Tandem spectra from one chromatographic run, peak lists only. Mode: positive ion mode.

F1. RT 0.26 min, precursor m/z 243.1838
**strong [above 30% of base peak]** 104.1067
**medium [5-30%]** 106.0981, 203.0727
**weak [below 5%]** 184.9378

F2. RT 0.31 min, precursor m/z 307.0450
**strong [above 30% of base peak]** 307.0470
**medium [5-30%]** 120.0121, 136.0732, 159.0266, 160.9156, 169.9883, 174.0354, 174.9969, 180.9030, 182.0753, 184.0573, 184.0756, 185.9588, 201.9323, 215.9666, 217.0757, 220.1065, 245.0988, 292.0521, 292.1031
**weak [below 5%]** 112.0496, 113.0316, 124.9985, 126.0204, 138.9979, 152.0531, 153.0369, 153.0694, 156.0766, 158.9151, 165.0555, 176.0721, 191.0465, 191.0917, 203.0685, 290.0769

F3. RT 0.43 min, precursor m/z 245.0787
**strong [above 30% of base peak]** 112.0511, 113.0344
**medium [5-30%]** 96.0087, 114.0355, 127.0473, 131.0445, 132.0990, 133.0562, 137.1037, 161.9622, 172.9569, 181.1453, 181.9716, 184.0655, 199.9791, 202.9922, 205.1407, 227.0981, 245.0768

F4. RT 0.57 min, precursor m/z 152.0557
**strong [above 30% of base peak]** 152.0571
**medium [5-30%]** 110.0335, 110.9732, 128.0244, 129.0208, 146.9986

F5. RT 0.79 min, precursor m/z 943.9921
**strong [above 30% of base peak]** 943.9948
**medium [5-30%]** 189.0768, 274.0912, 354.1502, 399.8734, 465.8228, 477.8728, 494.0325, 497.4981, 561.9149, 568.8335, 568.8919, 659.1985, 678.1454, 693.8981, 728.9707, 756.7686, 764.3201, 898.0330, 902.0096
**weak [below 5%]** 474.9132, 670.6311, 931.9882, 940.5018

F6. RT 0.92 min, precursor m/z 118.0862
**strong [above 30% of base peak]** 118.0864
**medium [5-30%]** 103.0175

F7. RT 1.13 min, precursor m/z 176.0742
**strong [above 30% of base peak]** 159.0475, 176.0718
**medium [5-30%]** 84.9582, 87.0280, 113.0412, 130.0713, 130.9995, 148.0269, 149.0114, 157.9993, 160.0452
**weak [below 5%]** 161.1104

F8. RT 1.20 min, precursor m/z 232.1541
**strong [above 30% of base peak]** 85.0305, 232.1560
**medium [5-30%]** 87.0425, 116.0019, 140.9586, 185.0788, 192.9890
**weak [below 5%]** 144.9603, 174.9853, 179.9786, 187.9839, 190.9642, 221.0557, 225.7890, 227.0164

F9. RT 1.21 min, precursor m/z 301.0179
**strong [above 30% of base peak]** 136.0623, 186.0901, 221.0573, 301.0156
**medium [5-30%]** 87.0493, 107.0602, 152.0645, 174.8686, 184.0682, 185.0748, 211.9464, 221.0317, 222.0513, 222.0748, 223.0569, 235.0052, 246.0130, 250.1013, 255.0346, 280.1557, 299.0828

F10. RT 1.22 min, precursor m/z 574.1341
**strong [above 30% of base peak]** 136.0626, 227.0663, 574.1274
**medium [5-30%]** 97.0319, 125.0809, 148.0680, 312.0009, 330.0406, 343.9746, 348.1398, 364.9533, 375.9482, 445.8759, 487.5345, 515.7309, 526.5188, 532.5285, 539.9408
**weak [below 5%]** 111.9802, 229.0676, 314.7416, 343.2011, 383.8557, 438.8415, 478.8757, 501.0865, 517.8592, 562.5153, 571.8043

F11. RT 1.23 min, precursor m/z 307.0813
**strong [above 30% of base peak]** 136.0629, 152.0564
**medium [5-30%]** 135.0282, 137.0439, 186.0878, 208.9435, 218.9936, 221.0468, 223.0516, 228.9662, 241.1211, 252.9417

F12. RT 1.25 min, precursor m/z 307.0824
**strong [above 30% of base peak]** 136.0599, 152.0570
**medium [5-30%]** 98.0316, 130.0486, 135.0290, 136.0305, 136.9314, 153.0415, 153.0679, 184.9980, 193.0483, 197.8905, 250.0933, 263.8813, 279.0067, 288.1418
**weak [below 5%]** 98.9827, 112.0489, 137.0599, 305.2456

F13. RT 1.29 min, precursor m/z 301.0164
**strong [above 30% of base peak]** 136.0620
**medium [5-30%]** 108.0695, 137.0666, 170.1145, 185.0767, 186.0334, 186.0925, 221.0609, 223.0628, 279.9840, 282.1256, 299.0861
**weak [below 5%]** 112.0486, 119.0209, 137.0461, 159.0806, 185.9570, 236.9894, 245.9523

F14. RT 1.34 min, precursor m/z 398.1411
**strong [above 30% of base peak]** 268.0805, 380.1301
**medium [5-30%]** 147.0616, 152.0561, 153.1357, 168.9718, 235.1097, 268.0173, 269.0809, 284.0945, 299.1623, 335.0975, 337.2057, 346.7224, 381.1554, 395.6971, 398.1369
**weak [below 5%]** 153.9816, 205.0977, 234.1290, 261.0721, 272.9666, 303.8763, 322.8636, 323.2375, 352.8488, 381.1284

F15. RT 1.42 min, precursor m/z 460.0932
**strong [above 30% of base peak]** 136.0614, 152.0588
**medium [5-30%]** 112.0525, 114.0423, 137.0580, 154.0426, 159.0477, 173.0881, 196.9395, 248.0502, 257.0977, 314.1488, 338.0913, 338.6980, 339.2183, 348.0377, 348.0772, 362.0588, 362.9342, 379.1430, 396.0822, 427.0056, 431.3557, 440.0704
**weak [below 5%]** 84.0840, 97.0285, 153.0611, 174.9562, 177.9980, 178.1631, 180.0867, 213.9387, 268.9738, 313.1334, 331.1595

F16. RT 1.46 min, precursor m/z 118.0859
**strong [above 30% of base peak]** 118.0869
**medium [5-30%]** 115.0147

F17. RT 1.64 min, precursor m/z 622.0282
**strong [above 30% of base peak]** 622.0268
**medium [5-30%]** 109.1048, 155.0948, 247.9402, 269.9422, 274.9311, 289.9441, 311.9442, 351.9570, 415.9608, 540.0087
**weak [below 5%]** 184.9754, 224.9751, 243.9406, 244.9207, 247.9949, 265.9470, 292.9298, 303.0203, 313.9359, 330.0498, 339.0376, 367.9662, 393.9738, 403.9977, 415.9351, 425.0327, 427.0705, 462.7962, 475.9842, 539.1765, 541.6468, 564.6092, 570.5092, 580.0818, 585.2243

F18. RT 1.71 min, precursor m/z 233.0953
**strong [above 30% of base peak]** 233.0980
**medium [5-30%]** 116.0154, 130.0480, 130.0675, 130.0855, 208.9734, 216.0697, 217.0719
**weak [below 5%]** 85.1044, 87.0238, 96.0785, 109.0589, 115.0539, 116.0736, 131.0760, 134.0297, 134.9738, 144.0099, 144.0818, 157.9785, 161.9853, 162.0203, 164.9873, 180.9868, 186.0444, 188.9771, 189.9733, 194.0032, 205.0280, 208.8873, 209.9543, 216.0182, 219.9992, 224.0819

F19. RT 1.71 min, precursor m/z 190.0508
**strong [above 30% of base peak]** 162.0578, 190.0529
**medium [5-30%]** 121.9683, 144.0453, 148.9872, 162.9673, 163.9772, 167.0056, 172.0459, 172.9919, 175.1563
**weak [below 5%]** 163.0480, 168.9459

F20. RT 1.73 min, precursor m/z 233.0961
**strong [above 30% of base peak]** 233.0972
**medium [5-30%]** 112.0381, 130.0682, 130.0875, 216.0709
**weak [below 5%]** 76.0208, 84.0431, 84.0816, 86.9819, 113.0396, 114.0402, 116.0132, 118.0120, 130.0293, 131.0769, 132.0663, 144.0094, 144.9849, 157.0004, 162.0198, 162.9648, 163.9721, 174.9462, 178.0698, 186.9168, 187.0944, 187.1567, 187.9422, 190.9652, 191.0624, 205.0826, 208.9678, 215.0819, 215.9827, 216.7484, 218.0778

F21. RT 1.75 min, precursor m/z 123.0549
**strong [above 30% of base peak]** 123.0582
**medium [5-30%]** 113.9670, 115.9647

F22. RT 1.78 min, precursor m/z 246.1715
**strong [above 30% of base peak]** 85.0282, 246.1714
**medium [5-30%]** 187.0959
**weak [below 5%]** 193.0011, 206.1144, 224.0082, 230.0667, 234.0219, 234.9984, 237.1331

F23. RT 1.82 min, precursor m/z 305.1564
**strong [above 30% of base peak]** 305.1568
**medium [5-30%]** 86.0944, 150.0519, 151.0381, 158.0842, 168.9733, 187.0767, 192.9846, 202.9846, 213.0920, 228.0193, 236.0124, 246.9913, 250.0472, 257.1437, 265.0029, 288.1732, 296.3714
**weak [below 5%]** 190.0104

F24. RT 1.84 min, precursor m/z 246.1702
**strong [above 30% of base peak]** 85.0272, 246.1721
**medium [5-30%]** 97.0172, 165.0045, 176.0045, 187.0948, 202.0093, 215.0074, 233.0048
**weak [below 5%]** 181.0464, 229.1017, 232.9691

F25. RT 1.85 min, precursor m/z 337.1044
**strong [above 30% of base peak]** 337.1022
**medium [5-30%]** 86.0931, 99.9850, 114.0645, 117.9314, 118.0875, 122.0522, 130.0600, 131.0009, 136.0605, 150.0564, 154.0073, 167.9505, 182.9495, 191.9264, 201.1169, 212.9683, 219.0213, 237.1334, 240.1531, 272.1370, 287.1419, 306.9753, 313.1855, 314.8598, 321.9137, 322.1359, 331.2204, 334.1496, 335.2020
**weak [below 5%]** 221.9307

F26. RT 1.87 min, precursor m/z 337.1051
**strong [above 30% of base peak]** 337.1032
**medium [5-30%]** 88.0877, 130.0478, 130.0593, 134.1073, 135.0844, 143.1174, 148.0745, 205.9922, 227.8525, 238.7834, 239.1494, 244.8770, 283.1587, 286.1356, 291.1686, 293.0585, 306.9809, 307.9944, 325.0199, 327.2034, 329.9924, 335.0286
**weak [below 5%]** 108.0765, 171.1098, 171.1514, 188.0961, 215.1415, 221.0353, 293.0901, 303.1620, 319.9170, 331.6886, 335.2063

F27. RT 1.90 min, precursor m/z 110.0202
**strong [above 30% of base peak]** 87.0049, 96.0092
**medium [5-30%]** 86.0079, 88.0037, 99.0129, 105.0142, 110.0219

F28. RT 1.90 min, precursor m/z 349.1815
**strong [above 30% of base peak]** 349.1840
**medium [5-30%]** 106.0500, 120.0790, 136.0631, 173.1257, 174.9674, 187.1032, 190.1635, 215.0598, 224.9731, 230.9302, 253.1781, 301.1191, 304.7824, 305.0742, 308.8504, 309.1595, 313.0327, 320.1450, 321.0275, 330.1300, 331.0578, 342.0892

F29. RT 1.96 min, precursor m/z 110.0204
**strong [above 30% of base peak]** 87.0034, 96.0094, 99.0153
**medium [5-30%]** 94.0226, 95.0132

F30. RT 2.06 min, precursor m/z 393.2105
**strong [above 30% of base peak]** 393.2102
**medium [5-30%]** 105.0396, 115.0860, 149.0262, 164.0607, 213.1494, 221.1057, 236.9236, 241.0862, 244.1601, 256.1517, 259.0803, 291.0555, 292.9608, 313.2020, 320.9578, 325.1237, 328.1899, 343.0231, 347.1885, 372.0175, 374.1677, 386.8881, 391.2722
**weak [below 5%]** 81.0669, 161.0618, 197.0923, 229.0217, 264.8856, 296.9646, 299.0908, 299.9414, 341.3704, 362.0209, 371.2037, 391.1374

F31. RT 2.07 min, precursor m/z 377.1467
**strong [above 30% of base peak]** 377.1479
**medium [5-30%]** 172.0875, 242.1456, 243.0873, 321.0118, 321.9978, 353.9795, 355.7100, 359.2011, 360.6732, 374.9180, 375.0860, 375.2470
**weak [below 5%]** 190.0984, 199.0645, 215.0353, 222.9589, 229.0735, 239.1300, 243.7222, 244.0898, 255.1745, 283.0385, 293.8077, 296.9987, 301.0480, 310.0202, 313.0638, 313.1182, 322.8212, 326.9663, 331.2021, 337.1755, 339.1553, 360.1115, 375.2837

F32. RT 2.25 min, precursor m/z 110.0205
**strong [above 30% of base peak]** 87.0013, 96.0087
**medium [5-30%]** 87.0488, 92.0258, 94.9921, 96.0670, 97.0097, 99.0108, 99.9475

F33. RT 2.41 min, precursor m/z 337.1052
**strong [above 30% of base peak]** 337.1053
**medium [5-30%]** 89.0591, 129.0746, 146.0562, 170.9741, 183.0241, 210.0414, 242.9784, 256.2621, 263.9945, 265.0008, 322.2422, 335.1656

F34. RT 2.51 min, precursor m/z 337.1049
**strong [above 30% of base peak]** 337.1056
**medium [5-30%]** 118.9746, 119.0674, 124.0763, 130.0118, 131.0700, 152.0412, 156.0804, 161.0971, 176.0085, 179.0477, 185.9833, 194.0488, 197.9930, 207.0724, 223.0222, 232.9578, 233.9446, 249.0892, 261.0070, 262.9026, 265.0111, 269.0913, 283.0977, 304.9922, 306.8346, 307.1532, 311.0351, 312.8788, 319.1443, 331.1652

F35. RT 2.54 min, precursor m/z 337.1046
**strong [above 30% of base peak]** 337.1016
**medium [5-30%]** 146.9996, 186.9173, 219.8783, 250.0842, 256.8786, 264.9901, 282.9420, 285.9480, 293.0118, 294.0387, 301.1225, 310.9539, 330.9458
**weak [below 5%]** 136.0573, 204.1390, 204.9653, 239.9165, 270.9894, 273.9369, 287.1140, 311.0646, 320.2927, 333.9195, 334.2321, 335.1302

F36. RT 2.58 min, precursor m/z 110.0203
**strong [above 30% of base peak]** 87.0053
**medium [5-30%]** 87.0292, 95.0095, 95.9793, 99.0664, 110.0197

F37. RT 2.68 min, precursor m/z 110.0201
**strong [above 30% of base peak]** 87.0025, 96.0078, 98.0126, 99.0153, 108.0071
**medium [5-30%]** 105.0125, 110.0215

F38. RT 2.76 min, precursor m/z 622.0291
**strong [above 30% of base peak]** 622.0294
**medium [5-30%]** 455.9829, 540.0074, 620.3798
**weak [below 5%]** 106.0535, 129.1014, 184.9675, 194.9439, 242.9266, 265.1447, 266.9352, 271.9392, 285.9550, 291.9345, 292.9282, 311.9418, 313.1485, 329.9561, 373.7148, 393.9637, 395.9811, 413.9906, 415.9743, 444.4620, 465.1842, 465.2220, 477.9859, 502.3360, 529.9830, 541.0130, 542.2144, 558.0029, 611.8273, 619.7094, 619.9319, 620.0552

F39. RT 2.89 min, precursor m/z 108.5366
**strong [above 30% of base peak]** 87.0002, 96.0061, 105.0191
**medium [5-30%]** 91.8720

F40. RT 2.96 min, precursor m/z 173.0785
**strong [above 30% of base peak]** 150.0144, 173.0770
**medium [5-30%]** 104.0061, 122.0138, 126.9844, 131.9281, 132.0164, 141.9604, 143.9890, 149.9400, 151.9391, 153.0143, 155.0271, 159.0709, 165.0085, 167.9470

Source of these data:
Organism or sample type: Mus musculus
Mass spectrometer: Bruker impact HD (Q-TOF)
Time: embryonic day 17.5
Material: fetal intestine
Study: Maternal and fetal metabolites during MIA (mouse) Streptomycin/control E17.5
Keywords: microbiome, fetomaternal, pregnancy, antibiotics
